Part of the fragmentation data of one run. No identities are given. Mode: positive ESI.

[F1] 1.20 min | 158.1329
89.9761 8 / 97.9926 59 / 98.9892 12 / 99.9892 8 / 106.9658 5 / 106.9988 100 / 107.9948 10 / 116.0039 68 / 117.0013 9 / 125.0098 5 / 136.9999 27 / 137.9980 10 / 146.0043 32 / 147.0005 5

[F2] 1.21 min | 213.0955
97.9930 9 / 106.9978 38 / 116.0028 28 / 117.0033 9 / 120.9029 9 / 135.0506 9 / 136.0753 11 / 136.9718 9 / 136.9996 100 / 137.0939 10 / 137.9963 14 / 146.0044 100 / 147.0035 22 / 176.0067 43

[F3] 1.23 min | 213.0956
97.9931 40 / 106.9984 15 / 107.9854 9 / 116.0047 20 / 135.0504 9 / 136.0728 30 / 136.9996 100 / 146.0063 57 / 147.0014 10 / 155.9376 9 / 161.9554 9 / 166.0502 9 / 176.0039 40 / 177.0015 9

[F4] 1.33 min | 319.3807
49.9658 7 / 118.9810 5 / 162.9724 100 / 180.9816 26 / 197.9914 6 / 198.9929 6 / 203.9969 6 / 239.1588 6 / 240.9854 72 / 241.2002 7 / 241.9873 5 / 242.9792 15 / 243.0517 6 / 258.9979 6

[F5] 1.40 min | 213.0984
97.9360 9 / 97.9916 26 / 99.9905 10 / 106.9981 14 / 107.0200 8 / 134.0130 11 / 136.9997 100 / 145.9076 8 / 146.0053 65 / 147.0028 20 / 149.0922 9 / 166.0733 8 / 176.0068 25 / 211.1463 9

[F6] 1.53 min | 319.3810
50.0052 6 / 147.9469 7 / 162.9718 100 / 163.9741 14 / 164.9697 24 / 180.9831 21 / 205.0499 6 / 209.9770 6 / 240.9860 65 / 241.9812 8 / 242.9824 11 / 258.9974 8 / 260.9907 7 / 278.9598 8

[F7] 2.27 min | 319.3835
162.9723 100 / 163.9715 8 / 164.9685 5 / 170.8976 5 / 180.9824 39 / 199.9531 6 / 240.9859 95 / 241.0424 5 / 241.9917 8 / 242.9839 17 / 258.9993 15 / 261.9009 5 / 278.0065 5 / 317.2518 6

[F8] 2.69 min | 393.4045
140.9675 53 / 149.0204 100 / 150.0193 59 / 176.9381 70 / 202.9044 71 / 231.9340 61 / 236.9272 65 / 258.1313 53 / 274.9828 64 / 292.0101 75 / 327.9591 55 / 328.0961 58 / 368.8320 59 / 391.2066 84

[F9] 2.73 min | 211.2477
85.0002 35 / 102.9004 43 / 126.0791 40 / 134.9827 53 / 137.1337 37 / 151.1107 36 / 153.0516 41 / 154.0701 37 / 158.0394 42 / 170.0639 41 / 183.1470 100 / 184.1511 52 / 186.0541 36 / 194.0054 39

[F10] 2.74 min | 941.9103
321.1556 36 / 347.1274 46 / 387.1753 46 / 429.1699 36 / 482.2247 38 / 559.2523 36 / 644.2858 39 / 662.3143 41 / 685.7247 36 / 748.3846 34 / 756.8839 42 / 824.3570 100 / 900.3586 36 / 923.4453 38

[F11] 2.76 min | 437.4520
133.9600 61 / 149.0970 54 / 156.0893 68 / 197.1328 65 / 216.0900 54 / 233.1505 67 / 276.9196 60 / 331.0253 56 / 331.0924 54 / 363.1031 64 / 369.0190 55 / 375.2053 100 / 415.7111 72 / 435.2374 79

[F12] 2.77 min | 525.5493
210.2134 63 / 231.9368 73 / 273.0920 74 / 281.0773 73 / 281.1373 72 / 297.0638 67 / 327.2350 64 / 339.1145 63 / 341.0813 71 / 430.0687 72 / 448.9052 69 / 471.6953 63 / 487.7191 100 / 523.1878 64

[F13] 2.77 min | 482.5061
196.0670 19 / 204.1106 20 / 211.1289 19 / 237.1047 20 / 253.0859 22 / 388.1505 19 / 397.8976 19 / 437.2036 20 / 472.2026 29 / 473.2177 29 / 477.1517 22 / 479.2004 78 / 479.7047 100 / 480.2028 71

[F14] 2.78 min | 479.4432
150.0910 100 / 226.1042 30 / 264.1465 27 / 275.1277 29 / 296.1092 31 / 308.1264 37 / 323.1122 27 / 324.0607 30 / 403.1222 28 / 439.1860 28 / 451.1632 29 / 464.2003 27 / 472.2043 37 / 472.7119 71

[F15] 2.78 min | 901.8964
120.0796 21 / 150.0891 81 / 171.1095 22 / 187.1244 34 / 199.1030 63 / 215.1147 100 / 216.1194 21 / 243.1116 95 / 295.1642 32 / 308.1252 39 / 327.1447 22 / 420.1868 64 / 421.1926 22 / 703.3464 21

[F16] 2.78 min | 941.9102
150.0901 89 / 243.1120 44 / 479.1932 64 / 479.7236 49 / 500.2137 37 / 559.2526 37 / 619.2763 38 / 661.2977 52 / 665.2903 50 / 824.3591 42 / 825.3593 65 / 842.3843 41 / 923.4282 100 / 924.4260 41

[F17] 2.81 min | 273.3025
128.9505 58 / 129.0703 75 / 158.0519 62 / 173.0924 64 / 175.0876 60 / 192.1418 57 / 194.9960 67 / 195.0951 100 / 197.0768 83 / 201.0747 58 / 207.0750 64 / 237.1017 64 / 257.1284 81 / 271.1631 77

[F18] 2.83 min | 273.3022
101.9479 44 / 133.0657 57 / 145.1080 61 / 153.0738 43 / 179.1037 55 / 185.1081 45 / 192.0398 44 / 195.0182 46 / 197.0743 55 / 197.1154 100 / 197.8124 49 / 222.0775 47 / 244.0424 46 / 266.0002 45

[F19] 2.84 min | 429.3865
145.0266 88 / 147.0801 95 / 153.0319 84 / 160.0343 82 / 163.0742 100 / 173.0872 84 / 216.0843 81 / 304.0943 81 / 350.0436 82 / 353.1134 88 / 373.1320 100 / 390.0976 93 / 392.7233 91 / 427.2594 86

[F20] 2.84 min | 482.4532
150.0901 25 / 151.0936 9 / 271.0737 7 / 308.1217 8 / 399.1689 8 / 463.2008 8 / 470.6974 10 / 472.2072 7 / 472.7101 14 / 473.2088 9 / 479.2023 93 / 479.7051 100 / 480.2065 39 / 480.7060 13

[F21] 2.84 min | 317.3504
58.8983 25 / 162.9724 70 / 171.1086 20 / 180.9850 56 / 182.1208 22 / 185.1298 36 / 208.0554 21 / 233.8439 22 / 240.9868 100 / 241.1028 21 / 258.1089 23 / 262.0881 22 / 291.1064 24 / 315.2249 50

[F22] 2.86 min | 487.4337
125.1461 18 / 150.1337 100 / 223.0772 18 / 259.1157 31 / 269.1198 37 / 338.2261 18 / 419.2159 18 / 428.7810 24 / 429.2871 27 / 451.3694 28 / 478.3274 23 / 478.8344 23 / 479.3194 24 / 479.8283 23

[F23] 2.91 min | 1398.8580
479.4889 63 / 479.9854 26 / 480.4872 14 / 901.9887 19 / 902.9913 16 / 938.9872 94 / 939.4903 100 / 939.9870 96 / 940.4883 28 / 940.9882 26 / 941.4993 16 / 941.9910 39 / 942.9948 14 / 943.9949 14

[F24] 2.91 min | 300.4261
129.1453 39 / 131.1654 37 / 163.0614 37 / 172.1827 39 / 215.2465 56 / 234.2515 44 / 241.1318 37 / 253.2486 35 / 254.2315 35 / 282.2885 46 / 284.2583 53 / 285.2985 42 / 286.2675 82 / 298.3026 100

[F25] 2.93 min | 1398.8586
420.4358 16 / 479.4846 38 / 479.9875 39 / 901.9834 22 / 902.0447 23 / 902.9857 14 / 904.9844 14 / 938.9851 91 / 939.4909 100 / 939.9932 74 / 940.4932 33 / 940.9958 21 / 941.9979 39 / 943.0054 19

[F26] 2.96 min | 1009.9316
196.2221 10 / 243.2573 16 / 296.3652 10 / 327.3442 10 / 408.4498 24 / 420.4395 17 / 474.4799 12 / 770.8323 11 / 941.9858 36 / 942.9953 20 / 961.9913 11 / 963.9890 100 / 964.9924 62 / 965.9929 15

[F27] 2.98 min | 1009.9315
243.2563 10 / 314.3871 11 / 365.4039 10 / 479.4846 13 / 579.5708 11 / 650.7291 12 / 749.8494 11 / 941.9968 54 / 943.0067 17 / 943.9944 17 / 963.9901 100 / 964.9898 68 / 965.9925 25 / 998.1003 12

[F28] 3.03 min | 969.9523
150.1333 100 / 158.1412 34 / 171.1587 23 / 199.1658 58 / 215.1798 50 / 243.1846 40 / 420.3166 74 / 421.3178 22 / 479.8523 26 / 500.2443 24 / 502.3753 38 / 556.4017 21 / 660.5014 24 / 967.7477 35

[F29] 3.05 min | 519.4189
120.0842 10 / 150.0890 19 / 228.0017 11 / 229.9977 20 / 258.0956 12 / 267.0977 11 / 323.1206 15 / 472.1481 10 / 479.2037 100 / 479.7083 56 / 480.2061 24 / 480.7096 12 / 517.2433 14 / 517.3245 12

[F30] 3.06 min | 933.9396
150.0890 73 / 199.1047 26 / 215.1131 45 / 243.1105 82 / 309.1783 29 / 366.1855 19 / 420.1904 80 / 421.1944 25 / 479.2071 23 / 901.4362 42 / 915.4614 100 / 916.4635 51 / 917.4646 19 / 931.4880 22

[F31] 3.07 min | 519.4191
150.0894 15 / 163.1121 9 / 199.1063 8 / 227.9997 11 / 275.9890 7 / 341.1202 7 / 349.1862 8 / 403.1246 9 / 406.1257 7 / 420.6506 8 / 479.2014 100 / 479.7036 70 / 480.7032 7 / 482.2171 8

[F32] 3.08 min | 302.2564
105.0682 49 / 106.0649 37 / 125.0189 25 / 130.0435 25 / 162.9709 34 / 166.0860 28 / 197.0797 37 / 223.1103 26 / 259.1404 26 / 266.1157 24 / 284.0927 100 / 285.0945 25 / 285.2162 24 / 286.0948 55

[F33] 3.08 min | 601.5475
150.0889 18 / 155.0703 23 / 213.0708 48 / 214.0677 24 / 217.1051 55 / 248.7269 17 / 254.0807 19 / 259.0910 19 / 385.1455 100 / 386.1439 31 / 411.1601 51 / 412.1508 20 / 432.1879 18 / 495.7182 17

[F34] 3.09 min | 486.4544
120.0813 56 / 150.0880 78 / 199.1085 56 / 227.1384 54 / 228.0026 44 / 231.0044 42 / 232.1095 44 / 308.1253 56 / 309.9002 45 / 310.1381 63 / 348.6910 100 / 366.1311 43 / 413.2657 66 / 470.2854 52

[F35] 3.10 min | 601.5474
199.0923 18 / 213.0726 24 / 217.1050 33 / 239.0898 19 / 258.0862 15 / 324.0714 16 / 333.2044 16 / 385.1476 100 / 386.1497 34 / 387.1531 15 / 411.1581 37 / 479.1986 15 / 549.1899 16 / 599.3179 20

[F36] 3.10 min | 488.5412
150.0895 62 / 199.1031 55 / 200.1023 51 / 228.0014 47 / 348.6833 38 / 365.1772 32 / 382.1096 36 / 413.2670 98 / 451.7593 32 / 470.2857 100 / 471.2867 54 / 472.2872 34 / 478.2091 54 / 486.1940 48

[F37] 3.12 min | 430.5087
54.9418 52 / 155.0496 50 / 159.1116 51 / 187.1159 53 / 219.0601 52 / 260.1618 63 / 315.1393 78 / 332.2100 55 / 349.2024 61 / 369.1844 52 / 371.2621 50 / 380.0432 50 / 395.1476 50 / 412.2890 100

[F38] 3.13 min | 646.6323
116.0677 13 / 184.0931 14 / 187.1085 12 / 216.1324 17 / 224.0435 28 / 276.1573 15 / 280.1091 12 / 479.2055 14 / 479.7052 17 / 628.2971 100 / 629.2985 28 / 630.3011 34 / 631.2960 18 / 644.2988 12

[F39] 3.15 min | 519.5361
150.0899 45 / 227.1236 62 / 245.1354 33 / 271.1506 87 / 272.1524 34 / 315.1411 100 / 316.1414 37 / 359.1670 99 / 371.7030 37 / 403.1947 52 / 479.2027 73 / 479.7070 72 / 481.2050 32 / 507.2117 41

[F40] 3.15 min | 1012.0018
150.0934 20 / 181.1285 14 / 222.1242 24 / 240.1326 14 / 302.1696 17 / 324.0988 100 / 352.0927 22 / 353.0902 16 / 643.3967 21 / 702.3253 33 / 703.3305 15 / 730.3179 17 / 847.4014 14 / 995.4572 23

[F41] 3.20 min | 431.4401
151.0616 32 / 200.1192 33 / 201.1049 40 / 224.0980 29 / 229.1210 36 / 257.1101 48 / 271.1491 100 / 273.0293 29 / 303.1647 34 / 315.1360 59 / 316.1502 48 / 321.0161 29 / 355.1490 35 / 392.1570 27

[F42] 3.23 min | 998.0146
209.1313 45 / 213.1577 46 / 229.9963 59 / 240.1323 61 / 243.1126 59 / 268.2016 46 / 369.2471 58 / 408.1997 54 / 454.1893 47 / 474.2139 46 / 622.3422 77 / 955.4448 59 / 995.4996 100 / 996.5021 56

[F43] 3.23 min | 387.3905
95.0803 29 / 105.0673 40 / 147.0849 28 / 159.0830 29 / 168.0640 30 / 172.0442 30 / 218.1160 30 / 230.0439 36 / 272.2010 58 / 290.2379 31 / 343.1597 67 / 370.1320 95 / 372.1409 62 / 385.1093 100

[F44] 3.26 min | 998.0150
226.0954 48 / 301.1844 39 / 355.1440 62 / 369.2462 59 / 456.2056 43 / 509.2634 35 / 519.2360 35 / 537.2460 80 / 622.3395 100 / 623.3465 65 / 638.2837 35 / 650.3353 38 / 767.3502 43 / 870.4566 53

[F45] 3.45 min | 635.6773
141.0430 15 / 245.1345 14 / 285.1614 21 / 291.1198 15 / 308.2197 19 / 322.0942 19 / 324.1054 94 / 325.1088 18 / 326.0993 100 / 328.0965 24 / 356.0505 18 / 373.1842 19 / 387.2360 16 / 454.0251 13

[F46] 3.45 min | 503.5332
120.0789 31 / 185.0827 47 / 189.1308 28 / 241.1407 39 / 322.0693 32 / 324.1040 100 / 326.1004 98 / 329.1576 58 / 329.1937 49 / 369.2523 41 / 387.1927 36 / 435.7363 30 / 486.2833 26 / 501.5033 31

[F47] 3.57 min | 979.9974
474.2221 23 / 509.2233 21 / 604.3230 100 / 605.3259 59 / 703.4132 20 / 705.3646 22 / 706.3829 24 / 706.4158 19 / 731.3904 21 / 833.4628 22 / 852.4428 27 / 853.4291 25 / 951.5105 36 / 961.5052 20

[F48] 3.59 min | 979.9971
355.1922 30 / 379.2315 27 / 604.3273 100 / 632.3229 52 / 687.3563 37 / 705.3748 37 / 731.3840 61 / 732.3879 36 / 733.3699 27 / 852.4465 56 / 853.4458 37 / 951.5194 43 / 961.5097 38 / 977.5012 48

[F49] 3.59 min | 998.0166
143.0540 51 / 268.2003 100 / 315.1046 51 / 369.2448 72 / 502.2077 70 / 521.2435 54 / 554.2495 63 / 580.1287 51 / 583.2548 63 / 604.3258 54 / 785.2820 51 / 851.4912 53 / 973.5057 53 / 996.5013 61

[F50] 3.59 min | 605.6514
227.1228 59 / 241.1394 94 / 256.0161 54 / 285.1659 87 / 299.1803 44 / 300.1777 54 / 326.1167 54 / 343.2024 57 / 364.0912 49 / 373.1780 44 / 387.1942 100 / 388.2027 43 / 401.2209 48 / 445.2482 83

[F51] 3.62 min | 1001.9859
144.1054 21 / 327.1738 19 / 330.1787 20 / 379.2873 21 / 408.2123 20 / 419.1788 19 / 443.1691 20 / 466.0855 19 / 635.3516 20 / 637.3393 19 / 998.5125 19 / 998.5321 24 / 999.4728 100 / 1000.4706 99

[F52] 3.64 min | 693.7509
164.0714 61 / 173.1051 46 / 283.1557 47 / 285.1631 65 / 324.0820 82 / 326.1148 63 / 345.1277 45 / 360.0591 50 / 362.0584 100 / 381.2597 48 / 398.0400 44 / 519.2725 60 / 691.3947 57 / 692.2500 57

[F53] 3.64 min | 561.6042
143.0419 36 / 216.1161 37 / 241.1374 93 / 242.1402 33 / 242.1650 34 / 255.1584 66 / 285.1253 34 / 343.1661 100 / 347.2083 41 / 371.2197 39 / 387.1997 98 / 445.2369 69 / 522.3228 32 / 560.0750 40

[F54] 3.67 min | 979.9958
268.1987 28 / 360.0647 19 / 369.2434 30 / 408.2083 20 / 454.1821 23 / 604.3300 66 / 632.3201 24 / 705.3923 32 / 735.3698 19 / 850.4210 22 / 852.4345 22 / 880.4440 22 / 977.4856 84 / 978.4935 100

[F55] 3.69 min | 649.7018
268.8995 27 / 289.1642 29 / 299.1837 38 / 313.1974 39 / 324.1030 45 / 343.2076 100 / 357.2180 26 / 360.0651 30 / 373.1934 35 / 374.1896 27 / 417.2071 68 / 431.2276 30 / 475.2604 53 / 489.2772 62

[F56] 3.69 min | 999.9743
193.0973 33 / 235.1235 31 / 250.1035 32 / 408.1917 39 / 436.8544 37 / 505.1505 30 / 506.2870 30 / 509.2560 36 / 702.3310 33 / 760.3417 33 / 911.4073 31 / 957.4677 33 / 979.5035 30 / 997.5196 100

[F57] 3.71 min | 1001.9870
201.1271 8 / 277.1845 7 / 355.1470 7 / 381.2596 14 / 438.1985 11 / 518.2387 9 / 955.4482 10 / 957.4606 16 / 973.4960 8 / 975.4842 8 / 997.5190 17 / 998.5237 21 / 999.4740 100 / 1000.4798 62

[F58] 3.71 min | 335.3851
99.0021 13 / 104.0561 11 / 137.0940 11 / 251.0577 12 / 256.1793 13 / 258.2974 12 / 281.1873 12 / 285.1147 13 / 297.1892 17 / 311.7231 14 / 315.1963 17 / 327.8111 13 / 333.1587 17 / 333.2014 100

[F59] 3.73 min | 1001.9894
362.0478 28 / 381.2578 30 / 408.2049 31 / 438.1974 21 / 537.2341 27 / 638.3019 21 / 646.6147 25 / 654.3588 23 / 916.4645 21 / 957.4793 31 / 997.5057 31 / 998.5035 37 / 999.4778 77 / 1000.4647 100

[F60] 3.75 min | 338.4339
95.0821 19 / 141.0453 20 / 147.1171 20 / 149.1295 20 / 165.1232 20 / 169.1224 21 / 179.9574 19 / 185.1295 19 / 195.1346 20 / 249.2296 22 / 277.2152 58 / 295.2230 40 / 323.2552 32 / 336.2223 100

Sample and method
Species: Cyanobacteria
Mass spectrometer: maXis
Preparation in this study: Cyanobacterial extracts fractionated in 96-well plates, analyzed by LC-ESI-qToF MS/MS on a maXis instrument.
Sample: method: LC-ESI-qToF MS/MS, maXis
Title: Cyanobacteria
MassIVE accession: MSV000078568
